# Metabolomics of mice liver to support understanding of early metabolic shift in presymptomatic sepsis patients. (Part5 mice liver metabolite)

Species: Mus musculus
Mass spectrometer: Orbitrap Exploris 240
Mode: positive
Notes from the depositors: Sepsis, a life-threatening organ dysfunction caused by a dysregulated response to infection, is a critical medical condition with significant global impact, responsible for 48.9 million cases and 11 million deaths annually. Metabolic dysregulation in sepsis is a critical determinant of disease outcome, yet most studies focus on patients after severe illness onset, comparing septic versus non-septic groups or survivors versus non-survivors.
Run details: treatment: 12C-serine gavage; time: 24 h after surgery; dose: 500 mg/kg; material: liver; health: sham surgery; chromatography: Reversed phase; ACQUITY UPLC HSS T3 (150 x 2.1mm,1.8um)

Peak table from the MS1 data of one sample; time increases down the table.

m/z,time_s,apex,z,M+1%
902.476,420,2.9e5,-,-
902.383,420,2.7e5,-,-
767.394,420,2.7e5,-,-
709.088,420,2.6e5,-,-
831.344,420,2.5e5,-,-
765.171,420,2.4e5,-,-
342.189,420,2.4e5,-,-
828.600,420,2.3e5,-,-
708.660,420,2.2e5,-,-
826.521,420,2.1e5,-,-
831.177,420,2.1e5,-,-
767.627,420,2.1e5,-,-
242.223,420,2.1e5,-,-
765.094,420,2.0e5,-,-
828.683,420,1.9e5,-,-
765.014,420,1.8e5,-,-
767.549,420,1.8e5,-,-
767.704,420,1.7e5,-,-
764.863,420,1.7e5,-,-
618.887,420,1.3e5,-,-
632.082,420,1.1e5,-,-
168.919,420,7.2e4,-,-
72.044,420,6.6e4,-,-
763.094,420,5.8e5,-,-
299.110,420,4.9e5,-,-
277.128,420,3.7e5,-,-
195.099,420,3.0e5,-,-
767.473,420,2.8e5,-,-
828.517,420,2.3e5,-,-
763.787,420,2.3e5,-,-
831.261,420,2.3e5,-,-
175.097,420,1.3e5,-,-
903.745,420,1.2e5,-,-
765.399,420,8.7e4,-,-
139.075,420,8.3e4,-,-
203.080,420,6.8e4,-,-
227.212,421,4.4e5,-,-
891.628,421,2.1e5,-,-
635.840,422,6.5e5,2,96
847.451,422,3.5e5,3,109
212.176,422,3.3e5,-,-
762.413,422,3.1e5,3,140
563.809,422,2.8e5,-,-
636.591,422,2.7e5,-,-
662.823,422,2.6e5,-,-
780.173,422,2.2e5,-,-
780.427,422,1.6e5,-,-
116.107,422,1.5e5,-,-
783.434,422,1.1e5,2,135
236.072,422,7.9e4,-,-
277.158,422,6.5e5,-,-
266.223,422,2.1e5,-,-
69.070,422,1.7e5,-,-
630.153,422,1.4e5,-,-
629.952,422,1.2e5,-,-
231.159,422,8.2e4,-,-
203.121,423,7.2e5,1,10
364.233,423,5.5e5,-,-
593.087,423,3.6e5,2,39
790.448,423,3.3e5,-,-
593.337,423,3.1e5,-,-
158.118,423,2.4e5,-,-
141.091,423,2.1e5,-,-
592.836,423,2.1e5,-,-
213.110,423,1.9e5,-,-
111.117,423,1.9e5,-,-
790.779,423,1.7e5,-,-
123.080,423,1.6e5,-,-
271.115,423,9.9e4,-,-
181.084,423,7.5e4,-,-
707.637,424,5.7e5,2,48
707.388,424,3.9e5,2,104
453.344,424,3.8e5,-,-
325.222,424,3.5e5,-,-
221.138,424,1.1e5,-,-
83.085,424,9.2e4,-,-
278.888,424,8.7e4,-,-
342.250,424,8.0e4,-,-
190.077,424,6.6e4,-,-
243.121,424,6.2e4,-,-
376.226,424,1.9e5,-,-
833.053,424,1.7e5,-,-
711.642,424,1.3e5,-,-
735.406,424,8.2e4,-,-
347.204,424,7.0e4,-,-
822.735,425,4.3e5,-,-
822.485,425,4.2e5,-,-
770.518,425,4.1e5,-,-
658.190,425,3.5e5,-,-
769.152,425,3.4e5,-,-
658.391,425,3.4e5,-,-
769.427,425,3.0e5,-,-
769.243,425,2.9e5,-,-
711.393,425,2.9e5,-,-
769.061,425,2.4e5,-,-
658.591,425,2.3e5,-,-
846.066,425,2.0e5,-,-
710.888,425,1.9e5,-,-
823.237,425,1.7e5,-,-
705.224,425,1.3e5,-,-
940.068,425,1.1e5,-,-
845.965,426,3.6e5,-,-
769.336,426,2.9e5,-,-
770.608,426,2.9e5,-,-
770.791,426,2.8e5,-,-
770.335,426,2.7e5,-,-
845.864,426,2.7e5,2,103
770.425,426,2.6e5,-,-
847.367,426,2.5e5,-,-
847.569,426,2.5e5,-,-
846.167,426,2.3e5,-,-
706.392,426,2.2e5,-,-
616.388,426,1.9e5,-,-
845.765,426,1.8e5,2,132
847.466,426,1.7e5,-,-
787.438,426,1.7e5,-,-
847.667,426,1.6e5,-,-
706.558,426,1.2e5,-,-
756.423,426,1.2e5,-,-
88.022,426,6.9e5,-,-
856.064,426,4.2e5,3,126
770.699,426,2.0e5,-,-
207.099,426,1.6e5,-,-
139.112,426,1.1e5,-,-
201.112,426,8.9e4,-,-
121.101,426,7.8e4,-,-
719.051,427,4.4e5,3,98
769.516,427,2.7e5,-,-
306.155,427,2.6e5,-,-
343.136,427,2.4e5,-,-
753.410,427,2.0e5,-,-
229.107,427,1.1e5,-,-
280.238,428,5.4e5,-,-
281.184,428,4.6e5,-,-
717.929,428,3.7e5,-,-
717.761,428,2.5e5,-,-
184.133,428,2.3e5,-,-
555.354,428,7.6e5,2,61
373.090,428,6.7e5,-,-
335.134,428,5.0e5,-,-
229.143,428,4.8e5,-,-
301.162,428,3.8e5,-,-
128.107,428,2.8e5,-,-
269.136,428,2.5e5,-,-
308.900,428,1.1e5,-,-
764.743,429,6.2e5,-,-
688.571,429,4.0e5,-,-
675.566,429,3.9e5,-,-
241.141,429,3.9e5,-,-
169.122,429,3.6e5,-,-
675.266,429,3.0e5,-,-
740.697,429,2.3e5,-,-
688.271,429,2.1e5,-,-
844.965,429,2.0e5,-,-
687.690,429,1.8e5,-,-
97.065,429,1.4e5,-,-
577.367,430,6.8e5,2,47
750.406,430,5.0e5,-,-
750.518,430,4.7e5,-,-
675.467,430,4.7e5,-,-
688.471,430,4.6e5,-,-
107.085,430,4.3e5,-,-
675.667,430,4.2e5,-,-
764.634,430,4.1e5,3,88
688.371,430,4.1e5,-,-
750.739,430,3.2e5,-,-
764.524,430,3.1e5,3,188
750.296,430,2.6e5,3,173
186.149,430,2.4e5,-,-
168.138,430,1.9e5,-,-
149.023,430,1.3e5,-,-
113.096,430,1.3e5,-,-
118.979,430,1.2e5,-,-
599.380,430,5.5e5,2,71
223.130,430,4.5e5,-,-
688.670,430,4.0e5,-,-
699.680,430,3.1e5,-,-
685.539,430,3.0e5,-,-
699.880,430,3.0e5,-,-
777.642,430,2.7e5,-,-
777.531,430,2.6e5,-,-
699.980,430,2.5e5,-,-
699.579,430,2.3e5,-,-
163.075,430,2.3e5,-,-
191.104,430,2.0e5,-,-
321.131,430,1.8e5,-,-
81.070,430,1.6e5,-,-
850.951,430,1.3e5,-,-
799.627,431,6.1e5,3,85
799.461,431,4.2e5,3,140
699.779,431,3.9e5,-,-
777.310,431,3.9e5,-,-
888.607,431,3.5e5,-,-
811.631,431,2.8e5,-,-
884.238,431,2.5e5,-,-
888.732,431,2.5e5,-,-
84.960,431,2.4e5,-,-
756.421,431,2.3e5,-,-
806.433,431,1.9e5,-,-
792.314,431,1.6e5,-,-
